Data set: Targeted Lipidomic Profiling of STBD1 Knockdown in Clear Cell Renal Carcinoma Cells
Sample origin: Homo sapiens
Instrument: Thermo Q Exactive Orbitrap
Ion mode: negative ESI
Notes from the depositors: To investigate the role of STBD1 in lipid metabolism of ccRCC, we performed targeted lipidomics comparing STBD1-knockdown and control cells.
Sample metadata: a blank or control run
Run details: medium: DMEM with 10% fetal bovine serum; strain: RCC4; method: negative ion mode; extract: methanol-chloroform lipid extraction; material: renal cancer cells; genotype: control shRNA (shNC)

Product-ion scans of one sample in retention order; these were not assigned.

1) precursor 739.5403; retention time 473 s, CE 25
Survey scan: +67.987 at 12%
76.073:1 152.984:1 152.995:10 171.005:2 227.033:1 241.217:43 287.286:100 377.209:4 423.281:1 451.189:1 451.249:3 469.257:4 531.537:1 648.710:1 693.591:3 739.540:51

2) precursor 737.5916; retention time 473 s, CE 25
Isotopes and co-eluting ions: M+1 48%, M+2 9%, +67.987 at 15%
89.023:38 93.050:4 101.023:43 102.085:5 113.023:21 119.034:22 179.057:6 241.217:8 255.233:11 256.237:6 266.248:8 301.217:17 302.219:14 529.533:97 615.968:6 623.227:5 691.586:100

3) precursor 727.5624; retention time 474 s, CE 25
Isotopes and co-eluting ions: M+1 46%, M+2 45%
245.939:41 302.830:45 390.299:42 440.982:50 727.561:100

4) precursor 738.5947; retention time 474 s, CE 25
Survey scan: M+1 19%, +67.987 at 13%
78.997:9 89.022:25 101.022:25 113.023:20 119.034:21 166.993:7 241.218:12 286.280:43 302.221:15 473.034:9 530.536:78 692.589:100

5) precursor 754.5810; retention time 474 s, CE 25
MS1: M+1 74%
150.067:21 152.995:56 214.198:22 241.217:88 242.220:63 288.293:35 377.212:60 378.213:49 425.292:26 580.848:73 667.512:100

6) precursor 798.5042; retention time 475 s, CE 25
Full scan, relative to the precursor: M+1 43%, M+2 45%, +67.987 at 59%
80.915:5 102.120:4 112.984:16 152.995:12 241.217:40 288.293:100 304.234:4 377.209:5 451.246:4 469.263:4 740.413:6 740.545:90 798.504:23

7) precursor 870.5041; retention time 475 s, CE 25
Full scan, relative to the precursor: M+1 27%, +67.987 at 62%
112.984:7 158.848:6 236.946:7 254.958:11 300.909:6 300.974:6 310.986:18 328.996:100 379.829:5 507.204:8 552.745:5 553.209:21 554.278:6 600.278:7

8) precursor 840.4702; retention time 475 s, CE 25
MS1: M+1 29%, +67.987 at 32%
96.958:25 144.093:25 150.046:19 172.190:21 173.794:22 311.914:20 450.142:24 688.279:24 767.435:24 840.463:100

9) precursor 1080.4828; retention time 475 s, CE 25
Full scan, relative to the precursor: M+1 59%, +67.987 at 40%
98.090:7 107.007:7 112.984:39 112.991:8 135.162:8 241.218:10 274.304:7 284.226:8 288.292:23 310.952:30 369.425:9 529.961:9 740.545:100 763.778:9 894.671:10 996.782:10

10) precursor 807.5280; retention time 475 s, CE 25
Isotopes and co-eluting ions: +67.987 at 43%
122.071:7 167.208:8 241.218:44 287.287:100 739.539:83 793.235:8

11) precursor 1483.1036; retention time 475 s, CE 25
152.995:20 160.824:11 195.908:14 241.217:40 242.222:12 288.293:100 289.295:27 327.077:14 408.900:13 430.882:13 479.149:14 646.786:17 740.546:63 741.551:81 820.220:14

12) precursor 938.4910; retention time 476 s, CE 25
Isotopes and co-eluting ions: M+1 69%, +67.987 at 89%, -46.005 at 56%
134.823:13 134.835:14 236.947:67 277.327:17 304.937:100 310.985:27 328.995:60 396.983:18 476.972:17 575.192:24 581.096:57 621.200:19

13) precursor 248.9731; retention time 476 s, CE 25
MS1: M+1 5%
112.984:1 248.973:100

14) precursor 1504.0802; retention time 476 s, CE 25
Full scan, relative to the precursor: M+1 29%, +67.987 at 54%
76.533:12 86.844:10 97.103:11 97.480:56 105.482:10 109.853:11 127.762:11 127.808:12 139.595:10 158.320:12 163.694:12 241.217:33 288.292:100 355.872:13 514.063:14 524.622:13 740.545:90 881.223:14

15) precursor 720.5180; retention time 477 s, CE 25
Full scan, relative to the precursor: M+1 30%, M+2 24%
208.122:100 214.780:87 220.837:98 279.062:86

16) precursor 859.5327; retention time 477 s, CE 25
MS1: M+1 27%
99.099:18 125.063:20 138.122:20 241.012:52 248.733:20 305.247:41 433.942:21 434.884:24 584.088:21 624.350:19 751.595:21 859.539:100

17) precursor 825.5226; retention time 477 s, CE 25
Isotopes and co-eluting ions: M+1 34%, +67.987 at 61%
241.218:36 288.293:100 360.117:14 375.356:16 740.552:69 772.890:14

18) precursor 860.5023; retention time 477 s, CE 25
88.064:24 96.958:91 99.065:24 152.995:32 241.217:48 288.292:92 308.893:28 356.242:26 443.184:29 498.374:29 554.278:27 740.545:100

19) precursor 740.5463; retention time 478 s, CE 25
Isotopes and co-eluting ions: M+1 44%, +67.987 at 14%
152.995:9 171.005:2 241.217:38 287.286:2 288.293:100 377.211:4 451.247:2 469.258:4 498.324:2 740.547:55

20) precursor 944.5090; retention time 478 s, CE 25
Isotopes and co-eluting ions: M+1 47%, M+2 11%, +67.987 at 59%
105.060:3 112.984:8 126.073:3 128.102:3 152.995:5 154.189:3 241.217:21 242.965:4 257.143:3 288.293:55 310.955:4 740.548:100 808.525:7

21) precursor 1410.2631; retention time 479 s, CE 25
97.479:84 181.790:43 182.599:53 580.816:100 580.906:100

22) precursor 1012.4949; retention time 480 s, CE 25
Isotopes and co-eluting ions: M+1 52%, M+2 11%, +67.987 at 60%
105.050:8 112.984:24 241.217:12 254.928:9 288.293:36 310.952:20 705.286:9 732.461:11 740.546:100 974.486:11

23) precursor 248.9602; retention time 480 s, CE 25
112.984:100

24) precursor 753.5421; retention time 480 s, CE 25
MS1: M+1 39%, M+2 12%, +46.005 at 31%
78.957:15 122.942:12 137.950:12 152.995:59 165.907:13 210.964:12 241.217:100 288.292:36 294.835:12 303.841:12 377.209:61 424.288:17 624.333:14 666.510:59 753.545:16

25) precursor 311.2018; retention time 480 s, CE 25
146.960:9 149.097:15 156.926:6 174.955:78 188.002:6 244.174:6 249.222:7 311.199:100

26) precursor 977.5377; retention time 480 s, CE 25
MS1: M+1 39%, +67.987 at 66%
189.103:32 281.249:58 283.266:44 406.466:39 709.849:40 909.550:100 959.459:36

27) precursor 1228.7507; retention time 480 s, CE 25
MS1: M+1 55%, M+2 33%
106.966:75 382.871:77 406.114:71 440.134:79 657.528:73 1148.671:100 1215.934:77

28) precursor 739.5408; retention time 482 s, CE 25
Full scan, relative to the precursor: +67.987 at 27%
229.282:6 241.217:44 287.286:100 320.798:7 324.100:7 441.062:8 687.542:21 689.555:11 739.536:49

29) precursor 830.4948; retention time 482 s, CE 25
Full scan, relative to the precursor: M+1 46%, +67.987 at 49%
112.984:17 115.882:14 173.142:12 254.712:11 257.228:23 276.898:13 281.248:76 301.217:100 748.834:15 762.507:51

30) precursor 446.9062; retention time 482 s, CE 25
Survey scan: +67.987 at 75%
97.475:39 97.481:30 106.356:16 174.955:100 242.943:41

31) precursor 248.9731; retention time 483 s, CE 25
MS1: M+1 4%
112.984:1 248.973:100

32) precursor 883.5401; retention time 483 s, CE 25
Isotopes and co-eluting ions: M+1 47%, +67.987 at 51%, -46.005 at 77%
111.867:2 112.984:100 180.972:6 247.723:2 379.451:2 515.718:2 518.585:2 687.547:10 773.292:2 778.248:2

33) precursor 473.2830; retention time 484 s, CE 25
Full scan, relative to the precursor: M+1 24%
113.858:4 177.089:5 194.824:5 473.282:100

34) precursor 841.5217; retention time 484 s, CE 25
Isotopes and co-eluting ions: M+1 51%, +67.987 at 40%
129.872:12 281.248:100 344.889:14 375.730:14 454.369:14 528.064:12 773.533:58

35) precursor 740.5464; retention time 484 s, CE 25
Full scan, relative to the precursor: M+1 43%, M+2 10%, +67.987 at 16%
78.957:1 152.995:7 171.006:3 227.032:1 241.217:37 287.286:2 288.293:100 377.211:3 451.246:2 469.259:3 498.320:1 688.551:4 740.547:50

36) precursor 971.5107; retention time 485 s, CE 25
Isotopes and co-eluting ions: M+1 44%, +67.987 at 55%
88.074:7 91.002:8 95.983:8 102.991:8 188.782:8 255.232:14 281.247:15 289.278:8 417.238:14 466.058:8 609.968:8 754.302:9 823.672:11 835.530:100

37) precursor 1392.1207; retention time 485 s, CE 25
230.044:100 265.132:76 307.809:71 326.950:81 547.622:86 802.935:89

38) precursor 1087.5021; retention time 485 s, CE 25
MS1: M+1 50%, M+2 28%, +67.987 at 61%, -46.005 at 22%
112.984:100 168.143:4 180.973:15 248.960:32 265.307:5 316.950:8 454.159:5 454.224:5 581.061:9 900.986:6

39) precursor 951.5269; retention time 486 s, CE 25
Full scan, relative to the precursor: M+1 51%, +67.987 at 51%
112.984:100 172.900:1 180.972:8 209.822:2 248.961:8 426.362:2 505.802:2 529.171:2 910.602:2 925.059:2

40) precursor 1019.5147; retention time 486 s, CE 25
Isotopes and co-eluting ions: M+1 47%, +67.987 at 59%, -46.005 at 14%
102.955:2 104.949:3 112.984:100 180.972:11 248.960:24 309.020:3 532.921:3

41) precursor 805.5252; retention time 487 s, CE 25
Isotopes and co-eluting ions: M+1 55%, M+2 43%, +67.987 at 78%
102.955:100 110.980:3 214.275:3 240.983:4 612.258:4 687.549:16

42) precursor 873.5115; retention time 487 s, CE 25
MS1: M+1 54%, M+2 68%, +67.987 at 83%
102.955:100 112.984:12 170.943:7 241.011:11 269.248:9 281.248:12 283.827:7 284.739:7 293.249:15 687.540:17 770.612:7 796.231:7

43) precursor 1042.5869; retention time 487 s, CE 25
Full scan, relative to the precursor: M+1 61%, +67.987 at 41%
112.984:100 127.987:6 138.836:6 145.192:5 255.318:6 614.544:8 673.241:6 860.601:18

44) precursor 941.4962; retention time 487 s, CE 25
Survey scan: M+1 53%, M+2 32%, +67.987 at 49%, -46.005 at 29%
75.926:7 78.917:9 102.955:100 112.984:11 168.947:7 212.015:7 238.932:12 301.192:7 662.384:8 748.654:9 808.121:7

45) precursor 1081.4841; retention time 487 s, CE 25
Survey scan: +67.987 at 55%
112.984:13 148.913:9 174.955:100 242.943:61 310.931:11 581.117:15 624.138:9

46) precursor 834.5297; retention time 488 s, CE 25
78.958:19 152.995:59 203.768:3 283.234:4 283.265:100 327.233:15 419.257:66 437.268:29 463.225:9 526.894:4 728.683:4 747.494:40 834.532:7

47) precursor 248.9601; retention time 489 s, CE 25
112.984:100

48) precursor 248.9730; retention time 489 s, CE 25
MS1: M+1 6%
112.984:2 248.973:100

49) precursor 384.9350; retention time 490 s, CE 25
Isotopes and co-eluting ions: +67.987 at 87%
80.059:6 112.984:100 180.973:14 234.237:7 256.017:6 280.316:8

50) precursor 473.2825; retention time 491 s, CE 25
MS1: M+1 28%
82.369:1 82.860:1 97.479:5 101.651:1 105.805:1 122.284:1 126.404:1 137.819:2 246.366:1 422.852:2 473.282:100

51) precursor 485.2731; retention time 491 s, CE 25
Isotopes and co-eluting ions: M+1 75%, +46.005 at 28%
80.089:4 86.021:3 92.921:4 100.932:28 107.866:4 115.919:82 116.927:100 127.045:4 485.273:31

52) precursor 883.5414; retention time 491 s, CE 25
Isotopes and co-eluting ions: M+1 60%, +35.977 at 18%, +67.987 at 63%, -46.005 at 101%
112.984:100 180.972:10 217.160:4 320.680:3 687.544:10 823.702:5

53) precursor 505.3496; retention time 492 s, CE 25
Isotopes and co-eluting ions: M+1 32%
75.056:15 112.003:17 197.195:19 219.872:19 300.886:18 392.341:17 505.350:100

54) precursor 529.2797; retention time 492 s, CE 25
110.047:68 116.927:100 144.940:58 171.843:54 257.230:66 278.196:60 332.254:57

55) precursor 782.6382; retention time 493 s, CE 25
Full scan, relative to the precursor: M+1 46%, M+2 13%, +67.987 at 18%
78.958:5 168.042:17 722.617:100

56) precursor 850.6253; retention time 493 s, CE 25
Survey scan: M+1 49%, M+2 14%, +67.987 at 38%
112.984:100 255.233:3 327.232:3 722.617:10 790.549:2

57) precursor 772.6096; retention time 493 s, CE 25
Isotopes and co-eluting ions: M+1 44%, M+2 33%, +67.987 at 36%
78.957:4 168.042:17 314.816:2 722.617:100

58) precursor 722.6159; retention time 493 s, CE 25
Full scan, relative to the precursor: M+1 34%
78.958:10 98.910:1 148.041:1 168.042:32 221.788:1 225.076:1 291.209:1 430.524:1 439.473:1 627.111:1 702.384:1 713.240:1 722.617:100

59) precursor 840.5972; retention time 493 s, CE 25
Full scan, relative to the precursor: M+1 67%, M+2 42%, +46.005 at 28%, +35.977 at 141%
102.955:100 107.046:3 166.124:3 283.205:4 314.283:4 335.370:4 544.565:5 722.616:11 832.753:5

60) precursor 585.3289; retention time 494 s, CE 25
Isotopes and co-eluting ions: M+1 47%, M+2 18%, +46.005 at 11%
159.084:100 569.299:1
